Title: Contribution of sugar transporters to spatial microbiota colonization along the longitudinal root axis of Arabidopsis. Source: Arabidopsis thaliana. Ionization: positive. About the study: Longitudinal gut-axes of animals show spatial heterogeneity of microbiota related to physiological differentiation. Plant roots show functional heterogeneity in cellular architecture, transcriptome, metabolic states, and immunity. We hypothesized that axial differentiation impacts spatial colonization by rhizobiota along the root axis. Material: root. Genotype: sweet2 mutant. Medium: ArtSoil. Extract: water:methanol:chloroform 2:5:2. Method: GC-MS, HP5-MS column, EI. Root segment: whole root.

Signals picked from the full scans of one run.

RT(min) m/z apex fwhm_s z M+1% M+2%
5.11 176.1 1.2e5 1 1 18 11
5.11 146.1 7.9e4 1 - - -
5.11 191.1 1.5e4 1 - - -
5.12 151.0 2.0e5 1 1 14 8
5.12 258.0 4.6e4 1 1 17 11
5.12 204.1 4.1e4 1 1 21 9
5.12 110.0 3.7e4 2 1 13 -
5.12 66.0 3.0e4 2 - - -
5.12 192.0 1.6e4 2 1 22 9
5.13 155.0 1.9e4 1 1 17 -
5.13 171.1 5.2e5 1 1 17 8
5.13 186.1 3.5e4 1 1 20 8
5.13 64.0 1.6e4 1 - - -
5.31 184.0 2.9e5 1 1 11 4
5.31 77.0 2.4e5 2 - - -
5.31 134.0 2.2e5 1 1 10 5
5.31 103.0 4.8e4 1 - - -
5.31 140.0 2.8e4 1 1 7 5
5.31 120.0 2.1e4 1 1 12 -
5.31 214.0 1.5e5 1 1 12 4
5.31 229.1 5.6e4 1 1 14 5
5.31 143.0 3.7e4 1 1 10 5
5.34 73.1 3.7e5 2 1 10 23
5.34 108.0 4.3e4 1 1 10 -
5.34 89.0 4.3e4 1 1 14 -
5.34 88.0 3.0e4 1 - - -
5.34 80.0 2.4e4 1 - - -
5.34 81.0 1.7e4 1 - - -
5.35 200.1 3.4e5 1 1 12 4
5.35 199.0 3.4e4 1 - - -
5.37 191.1 4.9e4 1 1 18 10
5.37 103.0 3.3e4 2 - - -
5.37 66.0 2.3e4 2 - - -
5.39 281.0 9.4e4 1 1 28 18
5.40 221.1 8.9e4 1 1 23 12
5.40 263.1 2.2e4 1 1 27 -
5.43 126.0 2.0e4 2 - - -
5.43 216.0 1.8e4 1 1 13 6
5.45 132.1 3.0e4 1 - - -
5.50 71.1 2.8e4 1 - - -
5.50 85.1 2.4e4 1 - - -
5.55 113.1 3.8e4 1 1 10 -
5.62 281.0 2.3e4 1 1 30 18
5.65 89.0 2.0e4 1 - - -
5.65 85.1 1.7e4 2 - - -
5.65 119.0 1.5e4 1 1 11 5
5.65 104.0 2.1e4 1 - - -
5.74 71.1 3.6e4 1 - - -
5.81 102.1 3.7e4 3 - - -
5.86 131.1 5.5e4 2 1 15 -
5.93 152.0 2.1e5 1 1 13 4
5.93 166.1 3.3e4 1 - - -
5.93 167.0 2.8e4 1 1 19 5
5.96 207.0 1.6e5 1 1 21 12
5.96 295.1 4.9e4 1 1 29 18
6.13 71.1 4.8e4 2 - - -
6.13 85.1 3.9e4 2 - - -
6.16 207.0 2.6e5 1 1 22 13
6.16 295.1 7.5e4 1 1 30 18
6.16 73.1 1.6e5 2 1 10 -
6.16 110.0 1.8e4 2 - - -
6.16 199.0 6.0e4 1 1 13 5
6.16 184.0 5.0e4 2 1 11 4
6.19 71.1 1.8e4 2 - - -
6.20 117.1 1.3e5 1 1 12 5
6.20 191.1 3.7e4 1 - - -
6.20 190.1 3.7e4 1 - - -
6.30 173.1 2.8e4 1 1 16 6
6.35 177.0 1.5e4 1 1 21 11
6.56 154.0 1.7e4 1 1 16 8
6.61 201.1 5.0e4 1 1 17 5
6.61 83.1 1.6e4 1 - - -
6.62 71.1 2.8e4 1 - - -
6.63 85.1 1.8e4 2 - - -
6.64 105.0 2.0e4 2 - - -
6.67 187.1 4.3e4 1 1 18 6
6.67 103.0 3.2e4 1 1 12 -
6.68 116.1 3.0e5 1 1 12 5
6.68 73.1 1.2e5 2 1 10 -
6.68 190.1 1.5e4 1 - - -
6.86 102.1 5.0e4 1 - - -
6.87 154.1 3.9e4 1 - - -
6.87 97.1 3.4e4 1 1 13 6
6.87 83.1 3.4e4 1 1 13 -
6.87 87.1 1.9e4 2 - - -
6.87 126.1 1.5e4 2 - - -
6.87 169.1 4.1e4 1 1 13 2
6.87 139.1 1.5e4 1 - - -
6.91 281.0 2.7e4 1 1 31 16
6.93 169.1 4.0e4 1 1 12 -
6.93 83.1 3.6e4 1 - - -
6.93 154.1 3.6e4 1 1 12 -
6.93 97.1 3.2e4 1 1 14 -
6.93 87.1 1.7e4 2 - - -
6.93 139.1 1.5e4 1 - - -
6.98 84.1 7.1e4 2 1 9 -
6.98 265.1 5.6e4 2 1 17 6
6.98 226.1 4.1e4 1 1 15 6
6.98 183.1 3.6e4 2 - - -
6.98 142.1 2.0e4 2 - - -
6.99 211.1 1.9e4 2 - - -
7.06 152.0 6.0e4 1 1 15 5
7.07 167.0 2.2e4 1 1 15 6
7.12 147.1 3.3e6 2 1 17 8
7.12 73.1 1.8e6 2 1 11 11
7.12 133.0 1.1e6 1 1 16 8
7.12 220.1 8.7e5 1 1 19 9
7.12 146.1 4.6e5 1 - - -
7.12 160.0 2.8e5 1 1 16 25
7.12 86.0 2.4e5 2 1 14 17
7.12 72.1 2.1e5 2 - - -
7.12 131.0 2.0e5 2 - - -
7.12 100.0 2.0e5 2 1 12 22
7.12 89.0 1.8e5 2 1 10 6
7.12 103.0 1.6e5 2 1 13 14
7.12 205.1 1.4e5 1 1 18 10
7.12 190.1 1.3e5 1 1 19 9
7.12 174.0 1.0e5 1 1 22 13
7.12 117.0 7.1e4 2 - - -
7.12 132.0 6.8e4 2 - - -
7.12 119.0 6.0e4 2 1 14 9
7.12 163.0 5.5e4 1 - - -
7.12 70.0 4.6e4 2 - - -
7.12 115.0 3.4e4 2 - - -
7.12 66.0 2.9e4 2 - - -
7.12 118.0 2.7e4 2 - - -
7.12 61.0 1.9e4 2 1 7 -
7.12 144.0 1.8e4 1 - - -
7.12 71.1 1.7e4 2 - - -
7.12 235.1 8.4e5 1 1 20 9
7.12 130.0 3.8e4 2 - - -
7.12 116.0 2.2e4 2 - - -
7.15 155.0 6.2e4 1 1 15 12
7.15 355.1 4.7e4 1 1 37 26
7.15 267.0 3.7e4 1 1 27 19
7.16 142.0 2.2e4 3 - - -
7.20 71.1 2.4e4 2 - - -
7.38 187.1 1.7e4 1 1 16 5
7.46 180.1 4.9e4 1 1 17 5
7.46 165.0 1.5e4 1 1 19 7
7.52 281.0 1.2e5 1 1 27 18
7.52 369.1 4.3e4 2 1 39 29
7.56 241.0 7.1e4 1 1 16 8
7.67 132.1 4.7e5 1 1 12 -
7.67 73.1 2.9e5 1 1 10 -
7.67 89.0 6.1e4 1 1 10 6
7.68 211.0 1.7e4 1 1 15 10
7.72 126.0 1.8e4 3 - - -
7.73 71.1 1.0e5 1 - - -
7.73 85.1 7.0e4 1 1 8 -
7.73 127.0 2.5e4 3 - - -
7.73 70.1 2.4e4 2 - - -
7.73 99.1 1.7e4 1 - - -
7.73 84.1 1.7e4 2 - - -
7.73 98.1 1.6e4 2 - - -
7.73 170.2 1.8e4 1 1 15 -
7.92 228.1 2.2e5 1 1 13 5
7.92 73.1 1.5e5 2 1 10 -
7.92 184.0 1.0e5 1 1 11 4
7.92 134.0 6.8e4 2 1 12 22
7.92 110.0 5.9e4 1 1 5 -
7.92 77.0 4.1e4 2 - - -
7.96 281.0 1.9e4 1 1 32 19
7.99 144.1 6.2e4 1 1 14 -
8.07 169.0 1.6e4 1 1 15 8
8.10 211.0 6.2e4 2 1 15 9
8.10 255.0 2.0e4 1 1 15 13
8.16 281.0 6.9e4 1 1 28 17
8.16 369.1 2.1e4 1 1 37 30
8.17 171.1 5.8e4 1 1 17 15
8.17 189.1 5.6e4 2 1 19 11
8.27 73.1 8.3e4 2 1 10 -
8.27 117.1 4.3e4 2 1 16 12
8.27 116.0 2.2e4 1 - - -
8.27 180.1 2.0e4 2 1 16 5
8.28 131.1 5.5e4 1 1 12 -
8.32 135.0 2.2e4 2 1 15 9
8.32 179.0 4.5e4 1 - - -
8.32 105.0 2.6e4 1 - - -
8.33 110.0 1.6e4 1 1 7 -
8.42 175.1 4.6e5 2 1 14 1
8.42 190.1 8.6e4 2 1 16 2
8.42 91.1 2.0e4 2 1 10 -
8.44 132.1 1.5e4 2 - - -
8.45 85.1 2.3e4 2 1 11 -
8.45 71.1 1.6e4 2 - - -
8.46 201.1 3.0e4 1 1 17 7
8.46 117.0 1.8e4 2 - - -
8.50 131.1 2.4e4 2 - - -
8.52 84.1 2.3e4 2 - - -
8.57 100.1 1.8e4 2 - - -
8.57 174.1 1.8e5 1 1 19 8
8.57 73.1 4.8e4 2 - - -
8.57 86.0 1.7e4 2 - - -
8.64 71.1 3.6e4 2 - - -
8.64 85.1 2.9e4 2 1 11 -
8.65 218.1 3.1e4 1 - - -
8.65 205.1 1.7e5 2 1 23 -
8.65 117.0 6.7e4 2 1 16 -
8.65 103.0 5.9e4 2 - - -
8.66 299.1 8.4e6 2 1 34 19
8.66 314.1 2.1e6 1 1 26 14
8.66 73.1 1.4e6 2 1 9 7
8.66 283.0 6.4e5 1 1 24 15
8.66 207.0 5.2e5 2 1 21 17
8.66 147.1 4.2e5 2 1 16 11
8.66 133.0 3.8e5 2 1 17 -
8.66 193.0 3.7e5 2 1 19 21
8.66 191.0 3.0e5 2 1 21 -
8.66 211.0 2.5e5 2 1 15 8
8.66 225.0 2.5e5 2 1 18 -
8.66 135.0 1.4e5 2 1 12 29
8.66 131.0 1.1e5 2 - - -
8.66 189.0 8.8e4 2 1 23 -
8.66 269.0 8.1e4 1 1 23 14
8.66 227.0 7.9e4 2 1 15 8
8.66 151.0 7.9e4 2 1 11 12
8.66 221.1 7.3e4 1 1 24 20
8.66 115.0 5.7e4 2 - - -
8.66 119.0 5.3e4 2 - - -
8.66 181.0 5.2e4 2 1 14 22
8.66 177.0 4.4e4 2 - - -
8.66 179.0 4.0e4 2 - - -
8.66 77.0 3.6e4 2 - - -
8.66 253.0 3.5e4 1 1 22 -
8.66 121.0 3.4e4 2 1 13 29
8.66 164.9 3.4e4 2 1 21 -
8.66 267.0 3.2e4 1 1 29 -
8.66 255.0 2.8e4 2 1 21 13
8.66 105.0 2.6e4 2 - - -
8.66 132.1 2.3e4 2 - - -
8.66 163.0 2.0e4 2 - - -
8.66 166.9 1.9e4 2 1 14 13
8.66 197.0 1.6e4 2 1 13 12
8.73 173.0 2.8e4 2 1 14 -
8.73 131.0 2.4e4 2 - - -
8.83 180.0 1.7e4 1 1 16 5
9.02 174.1 6.7e4 1 1 19 9
9.03 248.1 1.5e4 2 - - -
9.03 147.1 3.3e5 2 1 16 9
9.03 73.1 7.7e4 2 1 11 -
9.04 247.1 4.4e4 1 - - -
9.09 341.0 6.8e4 1 1 38 24
9.09 73.1 4.3e4 2 - - -
9.09 429.1 3.4e4 1 1 41 -
9.14 71.1 1.6e4 2 - - -
9.37 245.0 2.5e4 1 1 24 9
9.51 215.1 3.8e4 1 1 18 8
9.51 73.1 5.0e4 2 1 11 -
9.51 145.1 3.6e5 1 1 9 -
9.51 115.1 3.5e5 1 1 9 8
9.51 97.1 3.3e5 1 1 9 3
9.51 127.1 2.0e5 1 - - -
9.51 129.1 1.5e5 1 1 11 16
9.51 69.1 1.1e5 2 - - -
9.51 111.1 7.6e4 1 1 13 30
9.51 128.1 7.2e4 1 - - -
9.51 109.1 6.7e4 1 - - -
9.51 72.1 4.4e4 1 - - -
9.51 71.1 4.3e4 1 - - -
9.51 83.1 3.1e4 1 - - -
9.51 87.1 2.8e4 1 1 9 19
9.51 201.2 2.5e4 1 1 19 3
9.51 84.1 2.2e4 1 - - -
9.51 114.1 2.2e4 1 - - -
9.51 95.1 1.5e4 2 - - -
9.52 85.1 2.4e4 1 - - -
9.60 193.0 1.6e4 2 1 17 6
9.60 149.0 2.1e4 2 1 13 10
9.60 204.1 4.4e5 1 1 20 9
9.60 218.1 2.6e5 1 1 20 9
9.60 73.1 1.6e5 2 1 9 -
9.60 100.1 5.0e4 1 - - -
9.60 188.1 4.1e4 1 - - -
9.60 278.1 3.0e4 1 1 28 14
9.60 306.1 2.0e4 1 1 28 14
9.60 189.1 1.7e4 1 - - -
9.60 133.0 1.7e4 2 - - -
9.60 116.0 1.6e4 2 - - -
9.65 156.1 4.8e4 1 1 16 5
9.83 201.1 2.1e4 1 1 19 -
9.90 218.1 1.3e5 2 - - -
9.90 219.1 1.2e5 2 1 23 11
9.90 73.1 1.1e5 2 1 11 -
9.90 117.1 6.4e4 2 1 12 6
9.90 291.1 5.0e4 2 - - -
9.90 292.1 3.1e4 2 - - -
9.90 101.0 2.8e4 2 - - -
9.90 100.0 1.5e4 2 - - -
9.90 128.1 2.0e4 2 - - -
9.91 71.1 7.1e4 2 1 10 -
9.91 85.1 5.4e4 2 1 11 10
9.91 99.1 1.8e4 2 - - -
9.99 221.1 2.6e4 2 1 21 16
10.04 201.1 2.7e4 2 1 18 6
10.22 160.1 2.2e4 2 1 13 5
10.39 218.1 2.3e4 1 1 23 10
10.46 243.1 1.8e4 2 1 21 10
10.64 350.1 2.8e4 2 1 37 22
10.77 73.1 3.1e4 2 - - -
10.78 155.1 1.9e4 2 1 17 7
10.89 281.0 2.2e4 2 1 28 22
10.93 147.1 4.8e5 2 1 16 10
10.93 73.1 4.1e5 2 1 10 14
10.93 233.1 2.2e5 2 1 20 10
10.93 245.1 1.1e5 2 1 20 12
10.93 189.1 8.4e4 2 - - -
10.93 190.1 7.5e4 2 - - -
10.93 133.0 6.2e4 2 1 18 10
10.93 191.1 5.9e4 2 1 23 8
10.93 175.0 5.0e4 2 1 20 19
10.93 335.1 4.8e4 2 1 31 15
10.93 307.1 3.8e4 2 1 30 14
10.93 265.1 3.6e4 2 1 24 14
10.93 101.0 3.5e4 2 1 13 17
10.93 217.1 3.1e4 2 1 24 16
10.93 117.0 2.8e4 2 1 13 19
10.93 263.1 2.7e4 2 1 30 -
10.93 171.0 2.5e4 2 1 16 18
10.93 131.0 2.3e4 2 1 18 -
10.93 306.1 1.8e4 2 - - -
10.93 319.1 1.7e4 2 1 26 16
10.93 221.1 1.6e4 2 1 25 15
10.93 143.0 1.5e4 2 1 15 21
11.03 73.1 4.8e4 2 1 10 -
11.03 117.0 3.1e4 2 1 14 9
11.03 116.0 1.8e4 2 - - -
11.11 97.1 7.2e4 2 1 9 8
11.11 69.1 3.3e4 2 - - -
11.11 139.1 3.1e4 2 1 12 27
11.11 117.0 2.9e4 2 1 12 10
11.11 159.1 1.4e5 2 1 16 6
11.11 73.1 9.3e4 2 1 11 -
11.11 155.1 8.0e4 2 1 13 5
11.11 83.1 7.9e4 2 1 8 4
11.11 75.0 5.8e4 2 1 10 -
11.11 216.1 5.4e4 2 1 24 6
11.11 215.1 4.7e4 2 - - -
11.11 245.1 4.6e4 2 1 24 8
11.11 143.1 4.5e4 2 1 15 25
11.11 231.1 2.3e4 2 1 16 7
11.11 213.1 2.0e4 2 - - -
11.11 125.1 1.9e4 2 - - -
11.11 111.1 1.9e4 2 1 14 -
11.11 127.1 1.7e4 2 1 16 -
11.13 191.1 3.9e4 2 1 18 9
11.23 217.1 2.5e4 2 - - -
11.25 232.1 2.5e5 2 1 20 8
11.25 218.1 4.6e4 2 1 21 10
11.25 100.1 3.5e4 2 1 15 7
11.25 188.1 2.0e4 2 1 23 15
11.25 202.1 2.0e4 2 1 20 27
11.27 156.1 4.8e5 2 1 13 5
11.27 73.1 1.4e5 3 - - -
11.27 258.1 5.3e4 2 1 22 11
11.27 230.1 4.0e4 2 1 23 -
11.28 84.1 3.3e4 1 - - -
11.33 73.1 7.9e4 2 1 10 -
11.33 86.0 2.2e4 2 1 13 6
11.33 174.1 3.4e5 2 1 18 8
11.33 304.2 1.2e5 2 1 30 15
11.33 246.1 1.8e4 2 - - -
11.33 216.1 1.7e4 2 1 26 12
11.33 143.0 1.5e4 2 - - -
11.39 73.1 5.2e4 2 1 12 -
11.39 97.1 3.9e4 2 1 10 20
11.39 173.1 5.4e4 2 1 21 -
11.39 155.1 4.0e4 2 - - -
11.39 117.0 2.8e4 2 1 11 10
11.39 229.1 2.0e4 2 1 20 -
11.39 245.2 1.9e4 2 1 21 7
11.39 159.1 1.9e4 2 1 13 6
11.39 157.0 1.7e4 2 1 16 -
11.39 231.1 1.7e4 2 1 22 -
11.39 213.1 1.6e4 2 1 20 -
11.39 83.1 1.5e4 2 - - -
11.46 263.2 1.5e5 2 1 24 6
11.46 278.2 2.3e4 2 1 28 8
11.51 239.0 3.0e4 1 1 24 12
11.51 342.1 1.7e4 1 1 33 21
11.69 217.1 2.4e4 2 1 24 13
11.79 383.2 2.3e4 2 1 31 11
11.79 363.1 2.1e4 2 1 22 6
11.80 174.1 8.5e4 2 1 14 5
11.80 133.1 1.7e4 2 - - -
11.81 148.1 1.9e5 2 1 16 -
12.04 73.1 5.1e4 2 - - -
12.04 342.1 7.0e4 1 1 33 16
12.04 239.0 4.9e4 1 1 20 10
12.18 129.0 1.6e4 2 - - -
12.18 246.1 3.2e5 2 1 22 9
12.18 73.0 9.4e4 2 1 11 -
12.18 128.1 6.0e4 2 - - -
12.18 156.1 5.2e4 2 1 17 15
12.18 230.1 3.2e4 2 1 25 13
12.18 348.2 2.4e4 2 1 32 15
12.18 84.0 1.8e4 2 - - -
12.18 218.1 1.5e4 2 - - -
12.28 96.1 1.6e4 2 - - -
12.67 73.1 6.6e4 2 1 13 -
